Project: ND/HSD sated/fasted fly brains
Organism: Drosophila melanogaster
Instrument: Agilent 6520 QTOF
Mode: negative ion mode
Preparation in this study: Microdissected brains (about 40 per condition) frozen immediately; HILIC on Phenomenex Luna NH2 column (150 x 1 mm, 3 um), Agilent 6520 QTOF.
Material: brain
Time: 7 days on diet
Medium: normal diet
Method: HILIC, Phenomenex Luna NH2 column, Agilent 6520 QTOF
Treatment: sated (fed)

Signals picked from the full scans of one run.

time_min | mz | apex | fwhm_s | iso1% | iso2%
11.28 | 704.852 | 3.2e3 | 7 | - | -
11.28 | 462.968 | 3.0e3 | 57 | - | -
11.28 | 842.781 | 2.8e3 | 5 | 43 | -
11.28 | 154.987 | 2.7e3 | 16 | - | -
11.28 | 701.216 | 2.7e3 | 18 | - | -
11.28 | 624.882 | 2.6e3 | 38 | - | -
11.28 | 692.010 | 2.5e3 | 13 | - | -
11.28 | 338.897 | 2.3e3 | 35 | - | -
11.28 | 520.923 | 2.1e3 | 27 | - | -
11.28 | 764.794 | 1.9e3 | 6 | - | -
11.28 | 544.966 | 1.8e3 | 41 | - | -
11.28 | 1016.639 | 1.4e3 | 10 | - | -
11.28 | 520.839 | 1.3e3 | 17 | - | -
11.28 | 414.881 | 1.3e3 | 10 | - | -
11.30 | 762.810 | 3.4e3 | 15 | - | -
11.30 | 446.937 | 3.1e3 | 74 | - | -
11.30 | 400.931 | 2.9e3 | 38 | - | -
11.30 | 424.974 | 2.9e3 | 40 | - | -
11.30 | 364.937 | 2.8e3 | 45 | - | -
11.30 | 482.847 | 1.7e3 | 18 | - | -
11.30 | 255.277 | 1.3e3 | 12 | - | -
11.32 | 738.777 | 2.8e3 | 9 | - | -
11.32 | 600.839 | 2.3e3 | 22 | - | -
11.32 | 682.829 | 2.3e3 | 26 | - | -
11.32 | 660.800 | 2.2e3 | 18 | - | -
11.32 | 422.892 | 2.2e3 | 30 | - | -
11.32 | 576.797 | 2.1e3 | 22 | - | -
11.32 | 176.970 | 2.1e3 | 51 | - | -
11.32 | 536.809 | 2.0e3 | 16 | - | -
11.32 | 688.714 | 1.5e3 | 10 | - | -
11.32 | 341.982 | 1.2e3 | 9 | - | -
11.32 | 679.808 | 1.1e3 | 7 | - | -
11.33 | 594.834 | 3.0e3 | 9 | - | -
11.33 | 542.884 | 2.2e3 | 39 | - | -
11.33 | 740.756 | 1.8e3 | 10 | - | -
11.35 | 380.969 | 3.0e3 | 42 | - | -
11.35 | 658.783 | 2.4e3 | 23 | - | -
11.35 | 712.738 | 2.4e3 | 13 | - | -
11.35 | 420.896 | 2.3e3 | 35 | - | -
11.35 | 796.715 | 2.2e3 | 8 | - | -
11.35 | 339.983 | 1.9e3 | 57 | - | -
11.35 | 602.836 | 1.9e3 | 6 | - | -
11.35 | 460.885 | 1.6e3 | 14 | - | -
11.35 | 798.704 | 1.5e3 | 14 | - | -
11.35 | 252.876 | 1.3e3 | 7 | - | -
11.37 | 680.813 | 3.5e3 | 12 | - | -
11.37 | 642.847 | 3.4e3 | 14 | - | -
11.37 | 738.767 | 3.2e3 | 10 | - | -
11.37 | 622.799 | 3.1e3 | 19 | - | -
11.37 | 704.841 | 2.8e3 | 11 | - | -
11.37 | 480.850 | 2.7e3 | 31 | - | -
11.37 | 772.679 | 1.6e3 | 5 | - | -
11.37 | 748.645 | 1.5e3 | 8 | - | -
11.37 | 600.747 | 1.5e3 | 9 | - | -
11.37 | 306.978 | 1.5e3 | 5 | - | -
11.37 | 152.977 | 1.2e3 | 20 | - | -
11.38 | 572.796 | 3.5e3 | 22 | - | -
11.38 | 560.850 | 3.2e3 | 32 | - | -
11.38 | 438.925 | 2.6e3 | 32 | - | -
11.38 | 436.926 | 2.5e3 | 29 | - | -
11.38 | 1041.037 | 2.5e3 | 13 | - | -
11.38 | 652.797 | 2.4e3 | 22 | - | -
11.38 | 706.015 | 2.4e3 | 54 | - | -
11.38 | 714.719 | 2.2e3 | 8 | - | -
11.38 | 820.736 | 2.0e3 | 7 | - | -
11.38 | 734.776 | 2.0e3 | 7 | - | -
11.38 | 282.936 | 1.9e3 | 33 | - | -
11.38 | 688.703 | 1.6e3 | 13 | - | -
11.38 | 638.755 | 1.5e3 | 12 | - | -
11.38 | 1002.928 | 1.4e3 | 19 | - | -
11.38 | 458.802 | 1.2e3 | 8 | - | -
11.40 | 736.768 | 2.8e3 | 12 | - | -
11.40 | 796.697 | 1.9e3 | 10 | - | -
11.40 | 563.934 | 1.1e3 | 12 | - | -
11.41 | 594.844 | 3.0e3 | 34 | - | -
11.41 | 598.754 | 2.6e3 | 23 | - | -
11.41 | 478.853 | 2.4e3 | 29 | - | -
11.41 | 572.718 | 2.4e3 | 20 | - | -
11.41 | 634.743 | 2.4e3 | 13 | - | -
11.41 | 356.924 | 2.4e3 | 10 | - | -
11.41 | 564.845 | 2.3e3 | 32 | - | -
11.41 | 540.802 | 2.2e3 | 22 | - | -
11.41 | 716.729 | 2.0e3 | 11 | - | -
11.41 | 518.841 | 1.8e3 | 20 | - | -
11.41 | 398.850 | 1.6e3 | 17 | - | -
11.41 | 645.926 | 1.2e3 | 6 | - | -
11.41 | 366.023 | 1.0e3 | 7 | - | -
11.43 | 538.804 | 3.4e3 | 27 | - | -
11.43 | 578.801 | 2.0e3 | 17 | - | -
11.43 | 636.751 | 1.9e3 | 20 | - | -
11.43 | 718.726 | 1.6e3 | 10 | - | -
11.43 | 296.882 | 1.4e3 | 14 | - | -
11.43 | 352.844 | 1.4e3 | 12 | - | -
11.43 | 740.740 | 1.4e3 | 8 | - | -
11.45 | 548.754 | 2.8e3 | 17 | - | -
11.45 | 458.888 | 2.8e3 | 25 | - | -
11.45 | 430.847 | 2.0e3 | 20 | - | -
11.45 | 712.727 | 2.0e3 | 10 | - | -
11.45 | 354.927 | 1.9e3 | 28 | - | -
11.45 | 722.538 | 1.4e3 | 7 | - | -
11.45 | 668.653 | 1.3e3 | 12 | - | -
11.45 | 498.876 | 1.3e3 | 13 | - | -
11.45 | 390.845 | 1.2e3 | 11 | - | -
11.46 | 630.748 | 3.4e3 | 12 | - | -
11.46 | 376.888 | 3.0e3 | 23 | - | -
11.46 | 550.750 | 2.9e3 | 19 | - | -
11.46 | 350.847 | 2.8e3 | 13 | - | -
11.46 | 514.762 | 2.3e3 | 18 | - | -
11.46 | 314.853 | 2.2e3 | 13 | - | -
11.46 | 798.438 | 1.9e3 | 5 | - | -
11.46 | 692.690 | 1.8e3 | 6 | - | -
11.46 | 506.889 | 1.6e3 | 24 | - | -
11.46 | 1033.986 | 1.3e3 | 15 | - | -
11.46 | 556.750 | 1.2e3 | 7 | - | -
11.48 | 256.894 | 3.3e3 | 20 | - | -
11.48 | 316.849 | 2.6e3 | 17 | - | -
11.48 | 490.719 | 2.2e3 | 13 | - | -
11.48 | 198.935 | 2.1e3 | 33 | - | -
11.48 | 518.835 | 1.9e3 | 9 | - | -
11.48 | 552.748 | 1.9e3 | 10 | - | -
11.48 | 494.798 | 1.8e3 | 18 | - | -
11.48 | 414.880 | 1.6e3 | 12 | - | -
11.48 | 318.847 | 1.5e3 | 17 | - | -
11.48 | 434.759 | 1.4e3 | 11 | - | -
11.48 | 546.757 | 1.4e3 | 6 | - | -
11.48 | 512.763 | 1.4e3 | 12 | - | -
11.50 | 632.744 | 3.5e3 | 12 | - | -
11.50 | 272.925 | 3.5e3 | 24 | - | -
11.50 | 606.704 | 3.1e3 | 10 | - | -
11.50 | 274.922 | 3.0e3 | 27 | - | -
11.50 | 574.795 | 3.0e3 | 23 | - | -
11.50 | 488.803 | 2.1e3 | 20 | - | -
11.50 | 492.716 | 2.1e3 | 13 | - | -
11.50 | 546.671 | 1.8e3 | 9 | - | -
11.50 | 666.583 | 1.8e3 | 19 | - | -
11.50 | 516.759 | 1.7e3 | 18 | - | -
11.50 | 588.664 | 1.7e3 | 9 | - | -
11.50 | 576.709 | 1.5e3 | 10 | - | -
11.50 | 604.716 | 1.5e3 | 8 | - | -
11.50 | 374.807 | 1.5e3 | 12 | - | -
11.50 | 470.836 | 1.4e3 | 9 | - | -
11.50 | 532.706 | 1.4e3 | 12 | - | -
11.50 | 666.661 | 1.4e3 | 7 | - | -
11.51 | 618.805 | 3.1e3 | 14 | - | -
11.51 | 606.629 | 2.9e3 | 11 | - | -
11.53 | 512.846 | 3.4e3 | 23 | - | -
11.53 | 806.996 | 3.1e3 | 6 | - | -
11.53 | 324.805 | 2.6e3 | 10 | - | -
11.53 | 212.882 | 2.5e3 | 14 | - | -
11.53 | 610.705 | 2.4e3 | 17 | - | -
11.53 | 552.672 | 2.3e3 | 13 | - | -
11.53 | 340.894 | 2.2e3 | 34 | - | -
11.53 | 570.801 | 2.1e3 | 22 | - | -
11.53 | 584.665 | 2.1e3 | 12 | - | -
11.53 | 544.663 | 1.9e3 | 8 | - | -
11.53 | 680.537 | 1.7e3 | 7 | - | -
11.53 | 484.707 | 1.7e3 | 10 | - | -
11.53 | 528.714 | 1.7e3 | 14 | - | -
11.53 | 494.712 | 1.1e3 | 9 | - | -
11.55 | 550.673 | 3.5e3 | 15 | - | -
11.55 | 604.627 | 1.4e3 | 10 | - | -
11.56 | 362.912 | 2.6e3 | 8 | - | -
11.56 | 280.924 | 2.3e3 | 9 | - | -
11.56 | 380.938 | 2.0e3 | 18 | - | -
11.56 | 676.755 | 2.0e3 | 8 | - | -
11.56 | 198.933 | 1.9e3 | 19 | - | -
11.56 | 518.867 | 1.2e3 | 13 | - | -
11.58 | 432.810 | 3.3e3 | 19 | - | -
11.58 | 540.829 | 2.8e3 | 14 | - | -
11.58 | 466.717 | 2.7e3 | 25 | - | -
11.58 | 562.785 | 2.7e3 | 10 | - | -
11.58 | 480.801 | 2.6e3 | 5 | - | -
11.58 | 376.856 | 2.6e3 | 8 | - | -
11.58 | 572.657 | 2.5e3 | 13 | - | -
11.58 | 468.939 | 2.1e3 | 9 | - | -
11.58 | 546.612 | 2.1e3 | 19 | - | -
11.58 | 338.874 | 2.0e3 | 15 | - | -
11.58 | 456.760 | 1.9e3 | 7 | - | -
11.58 | 322.993 | 1.9e3 | 17 | - | -
11.58 | 528.882 | 1.8e3 | 8 | - | -
11.58 | 247.016 | 1.7e3 | 10 | - | -
11.58 | 420.857 | 1.7e3 | 9 | - | -
11.58 | 342.951 | 1.7e3 | 20 | - | -
11.58 | 532.649 | 1.5e3 | 10 | - | -
11.58 | 902.271 | 1.4e3 | 13 | - | -
11.58 | 658.512 | 1.2e3 | 8 | - | -
11.58 | 1134.033 | 1.2e3 | 5 | - | -
11.60 | 274.910 | 3.5e3 | 26 | - | -
11.60 | 272.911 | 3.4e3 | 28 | - | -
11.60 | 256.885 | 3.2e3 | 22 | - | -
11.60 | 516.790 | 3.0e3 | 16 | - | -
11.60 | 590.592 | 2.3e3 | 4 | - | -
11.60 | 430.811 | 2.1e3 | 22 | - | -
11.60 | 594.777 | 2.1e3 | 10 | - | -
11.60 | 514.711 | 2.1e3 | 18 | - | -
11.60 | 364.001 | 2.0e3 | 12 | - | -
11.60 | 604.558 | 2.0e3 | 23 | - | -
11.60 | 726.453 | 1.9e3 | 11 | - | -
11.60 | 434.723 | 1.8e3 | 22 | - | -
11.60 | 356.897 | 1.7e3 | 7 | - | -
11.60 | 472.709 | 1.6e3 | 18 | - | -
11.60 | 296.868 | 1.6e3 | 23 | - | -
11.60 | 496.831 | 1.6e3 | 12 | - | -
11.60 | 512.715 | 1.4e3 | 8 | - | -
11.60 | 1140.017 | 1.3e3 | 15 | - | -
11.60 | 704.477 | 1.2e3 | 13 | - | -
11.60 | 458.760 | 1.2e3 | 8 | - | -
11.60 | 496.739 | 1.2e3 | 6 | - | -
11.61 | 512.799 | 3.2e3 | 15 | - | -
11.61 | 492.750 | 3.1e3 | 18 | - | -
11.61 | 608.559 | 2.9e3 | 12 | - | -
11.61 | 540.614 | 2.8e3 | 17 | - | -
11.61 | 298.951 | 2.8e3 | 20 | - | -
11.61 | 316.831 | 2.5e3 | 20 | - | -
11.61 | 610.634 | 2.4e3 | 15 | - | -
11.61 | 584.605 | 2.4e3 | 17 | - | -
11.61 | 552.613 | 2.4e3 | 19 | - | -
11.61 | 588.597 | 2.2e3 | 6 | - | -
11.61 | 784.393 | 1.8e3 | 6 | - | -
11.61 | 340.872 | 1.8e3 | 19 | - | -
11.61 | 540.747 | 1.8e3 | 13 | - | -
11.61 | 424.715 | 1.8e3 | 7 | - | -
11.61 | 1010.147 | 1.6e3 | 12 | - | -
11.61 | 772.401 | 1.6e3 | 9 | - | -
11.61 | 414.847 | 1.5e3 | 21 | - | -
11.61 | 494.666 | 1.4e3 | 18 | - | -
11.61 | 612.551 | 1.4e3 | 15 | - | -
11.61 | 834.341 | 1.3e3 | 6 | - | -
11.61 | 1082.072 | 1.3e3 | 36 | - | -
11.61 | 236.921 | 1.3e3 | 20 | - | -
11.63 | 596.777 | 3.1e3 | 9 | - | -
11.63 | 548.697 | 2.7e3 | 18 | - | -
11.63 | 606.564 | 2.6e3 | 16 | - | -
11.63 | 492.668 | 2.4e3 | 23 | - | -
11.63 | 470.712 | 2.2e3 | 19 | - | -
11.63 | 582.606 | 1.8e3 | 19 | - | -
11.63 | 564.870 | 1.7e3 | 9 | - | -
11.63 | 374.778 | 1.6e3 | 12 | - | -
11.63 | 470.789 | 1.6e3 | 10 | - | -
11.63 | 728.436 | 1.5e3 | 4 | - | -
11.63 | 1054.108 | 1.4e3 | 7 | - | -
11.63 | 450.750 | 1.4e3 | 16 | - | -
11.63 | 1112.045 | 1.3e3 | 8 | - | -
11.63 | 958.218 | 1.2e3 | 6 | - | -
11.63 | 604.643 | 1.2e3 | 11 | - | -
11.65 | 550.692 | 2.8e3 | 16 | - | -
11.65 | 544.604 | 2.6e3 | 22 | - | -
11.65 | 610.555 | 2.5e3 | 17 | - | -
11.65 | 400.900 | 2.4e3 | 14 | - | -
11.65 | 608.954 | 2.3e3 | 7 | - | -
11.65 | 586.602 | 2.1e3 | 17 | - | -
11.65 | 504.845 | 2.1e3 | 8 | - | -
11.65 | 526.660 | 2.0e3 | 19 | - | -
11.65 | 848.300 | 1.9e3 | 36 | - | -
11.65 | 472.791 | 1.9e3 | 18 | - | -
11.65 | 528.661 | 1.8e3 | 20 | - | -
11.65 | 352.822 | 1.8e3 | 27 | - | -
11.65 | 422.858 | 1.8e3 | 14 | - | -
11.65 | 524.659 | 1.6e3 | 7 | - | -
11.65 | 786.402 | 1.6e3 | 16 | - | -
11.65 | 664.508 | 1.6e3 | 11 | - | -
11.65 | 662.517 | 1.3e3 | 9 | - | -
11.65 | 482.802 | 1.2e3 | 9 | - | -
11.66 | 608.639 | 2.8e3 | 17 | - | -
11.66 | 492.672 | 2.2e3 | 11 | - | -
11.66 | 780.393 | 2.1e3 | 16 | - | -
11.66 | 705.934 | 2.0e3 | 28 | - | -
11.66 | 552.693 | 2.0e3 | 15 | - | -
11.66 | 432.727 | 1.9e3 | 20 | - | -
11.66 | 456.767 | 1.9e3 | 15 | - | -
11.66 | 348.826 | 1.9e3 | 24 | - | -
11.66 | 524.663 | 1.6e3 | 21 | - | -
11.66 | 964.196 | 1.5e3 | 37 | - | -
11.66 | 1126.030 | 1.4e3 | 11 | - | -
11.66 | 576.652 | 1.3e3 | 8 | - | -
11.66 | 176.971 | 1.2e3 | 21 | - | -
11.66 | 644.545 | 1.2e3 | 6 | - | -
11.66 | 1033.102 | 1.0e3 | 8 | - | -
11.68 | 542.607 | 3.3e3 | 23 | - | -
11.68 | 350.822 | 2.9e3 | 16 | - | -
11.68 | 252.866 | 2.5e3 | 29 | - | -
11.68 | 600.555 | 2.1e3 | 27 | - | -
11.68 | 376.863 | 2.1e3 | 6 | - | -
11.68 | 424.722 | 1.9e3 | 7 | - | -
11.68 | 486.658 | 1.7e3 | 19 | - | -
11.68 | 1008.141 | 1.6e3 | 34 | - | -
11.68 | 612.637 | 1.5e3 | 10 | - | -
11.68 | 570.744 | 1.5e3 | 7 | - | -
11.68 | 318.828 | 1.5e3 | 21 | - | -
11.68 | 820.357 | 1.4e3 | 6 | - | -
11.68 | 398.821 | 1.2e3 | 12 | - | -
11.68 | 436.804 | 1.1e3 | 7 | - | -
11.68 | 960.213 | 1.1e3 | 5 | - | -
11.68 | 282.924 | 1.1e3 | 17 | - | -
11.70 | 732.414 | 3.2e3 | 10 | - | -
11.70 | 1056.098 | 3.0e3 | 11 | - | -
11.70 | 778.385 | 2.5e3 | 18 | - | -
11.70 | 482.664 | 2.2e3 | 16 | - | -
11.70 | 1173.970 | 2.2e3 | 28 | - | -
11.70 | 448.749 | 1.9e3 | 24 | - | -
11.70 | 598.691 | 1.8e3 | 13 | - | -
11.70 | 785.394 | 1.6e3 | 24 | - | -
11.70 | 598.559 | 1.6e3 | 24 | - | -
11.70 | 430.728 | 1.5e3 | 20 | - | -
11.70 | 628.687 | 1.3e3 | 6 | - | -
11.70 | 995.157 | 1.3e3 | 31 | - | -
11.71 | 787.391 | 2.6e3 | 26 | - | -
11.71 | 424.715 | 2.0e3 | 17 | - | -
11.71 | 464.720 | 1.7e3 | 25 | - | -
11.71 | 1067.410 | 1.2e3 | 26 | - | -
11.71 | 376.778 | 1.0e3 | 9 | - | -
11.73 | 434.810 | 2.2e3 | 16 | - | -
11.73 | 602.550 | 1.8e3 | 23 | - | -
11.73 | 588.589 | 1.8e3 | 6 | - | -
11.73 | 1113.034 | 1.7e3 | 37 | - | -
11.73 | 410.767 | 1.6e3 | 9 | - | -
11.73 | 488.671 | 1.6e3 | 18 | - | -
11.73 | 1062.088 | 1.5e3 | 12 | - | -
11.73 | 1022.139 | 1.2e3 | 14 | - | -
11.73 | 422.720 | 1.0e3 | 14 | - | -
11.75 | 522.270 | 3.5e3 | 10 | - | -
11.75 | 776.383 | 2.7e3 | 23 | - | -
11.75 | 1174.969 | 2.4e3 | 24 | 78 | 66
11.75 | 1142.006 | 2.3e3 | 33 | - | -
11.75 | 426.712 | 2.2e3 | 29 | - | -
11.75 | 614.531 | 2.1e3 | 10 | - | -
11.75 | 482.668 | 1.9e3 | 13 | - | -
11.75 | 1003.138 | 1.9e3 | 33 | - | -
11.75 | 672.473 | 1.8e3 | 29 | - | -
11.75 | 724.451 | 1.7e3 | 20 | - | -
11.75 | 828.325 | 1.6e3 | 8 | - | -
11.75 | 658.499 | 1.5e3 | 14 | - | -
11.75 | 906.247 | 1.4e3 | 27 | - | -
11.75 | 937.208 | 1.3e3 | 31 | - | -
11.75 | 428.709 | 1.3e3 | 15 | - | -
11.75 | 1083.068 | 1.3e3 | 33 | - | -
11.75 | 849.296 | 1.3e3 | 23 | - | -
11.75 | 660.495 | 1.3e3 | 14 | - | -
11.75 | 730.426 | 1.3e3 | 16 | - | -
11.75 | 1064.086 | 1.3e3 | 14 | - | -
11.75 | 1141.011 | 1.2e3 | 30 | - | -
11.75 | 1086.722 | 1.1e3 | 27 | - | -
11.75 | 1163.979 | 1.0e3 | 18 | - | -
11.75 | 704.458 | 1.0e3 | 8 | - | -
11.76 | 941.201 | 3.2e3 | 34 | - | -
11.76 | 880.262 | 3.1e3 | 7 | - | -
11.76 | 1085.062 | 3.0e3 | 37 | - | -
11.76 | 1114.033 | 2.7e3 | 35 | 109 | -
11.76 | 774.388 | 2.4e3 | 22 | - | -
11.76 | 1171.973 | 1.8e3 | 23 | 106 | -
11.76 | 1006.139 | 1.3e3 | 28 | - | -
11.76 | 1126.677 | 1.1e3 | 9 | - | -
11.78 | 1056.090 | 3.1e3 | 36 | - | -
11.78 | 646.501 | 2.6e3 | 7 | - | -
11.78 | 484.660 | 2.5e3 | 23 | - | -
11.78 | 1031.111 | 2.5e3 | 34 | - | -
11.78 | 1148.993 | 2.2e3 | 33 | 89 | 56
11.78 | 788.376 | 2.0e3 | 21 | - | -
11.78 | 996.153 | 1.9e3 | 35 | - | -
11.78 | 1144.664 | 1.1e3 | 18 | 316 | -
11.78 | 1048.090 | 1.1e3 | 27 | - | -
11.78 | 1088.721 | 1.1e3 | 25 | - | -
11.78 | 1185.950 | 1.1e3 | 17 | - | -
11.78 | 406.774 | 1.1e3 | 13 | - | -
11.78 | 946.199 | 1.0e3 | 16 | - | -
11.80 | 789.389 | 3.3e3 | 26 | - | -
11.80 | 997.149 | 2.9e3 | 37 | - | -
11.80 | 675.463 | 2.4e3 | 23 | - | -
11.80 | 973.169 | 2.4e3 | 35 | - | -
11.80 | 350.824 | 2.2e3 | 17 | - | -
11.80 | 709.425 | 1.8e3 | 24 | - | -
11.80 | 408.772 | 1.6e3 | 26 | - | -
11.80 | 1025.122 | 1.5e3 | 33 | - | -
11.80 | 1004.134 | 1.5e3 | 24 | - | -
11.80 | 1062.081 | 1.5e3 | 28 | 81 | 81
11.80 | 308.822 | 1.4e3 | 18 | - | -
11.80 | 1112.036 | 1.3e3 | 27 | - | -
11.80 | 1087.384 | 1.2e3 | 31 | - | -
11.80 | 368.765 | 1.2e3 | 16 | - | -
11.80 | 1153.984 | 1.1e3 | 25 | - | -
11.80 | 890.257 | 1.0e3 | 8 | - | -
11.80 | 761.383 | 8.2e2 | 13 | - | -
11.81 | 940.203 | 3.5e3 | 36 | - | -
11.81 | 1146.994 | 3.3e3 | 29 | - | -
11.81 | 1084.063 | 3.2e3 | 37 | - | -
11.81 | 885.256 | 2.8e3 | 27 | 68 | 55
11.81 | 939.205 | 2.6e3 | 32 | - | -
11.81 | 1143.004 | 2.3e3 | 31 | - | -
11.81 | 1055.091 | 2.2e3 | 28 | - | -
11.81 | 827.312 | 2.2e3 | 24 | - | -
11.81 | 762.390 | 1.8e3 | 12 | - | -
11.81 | 742.392 | 1.8e3 | 20 | - | -
11.81 | 1033.109 | 1.3e3 | 32 | - | -
11.81 | 812.319 | 1.2e3 | 8 | - | -
11.81 | 1095.049 | 9.2e2 | 17 | - | -
11.81 | 255.267 | 9.1e2 | 11 | - | -
11.83 | 966.182 | 3.5e3 | 37 | 65 | -
11.83 | 763.378 | 3.3e3 | 28 | - | -
11.83 | 1001.142 | 3.0e3 | 35 | 93 | -
11.83 | 768.370 | 2.6e3 | 9 | - | -
